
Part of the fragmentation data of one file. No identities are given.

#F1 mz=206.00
ProductMz:
43.000 60.000 94.000 156.000
intensity:
100 5 6 12
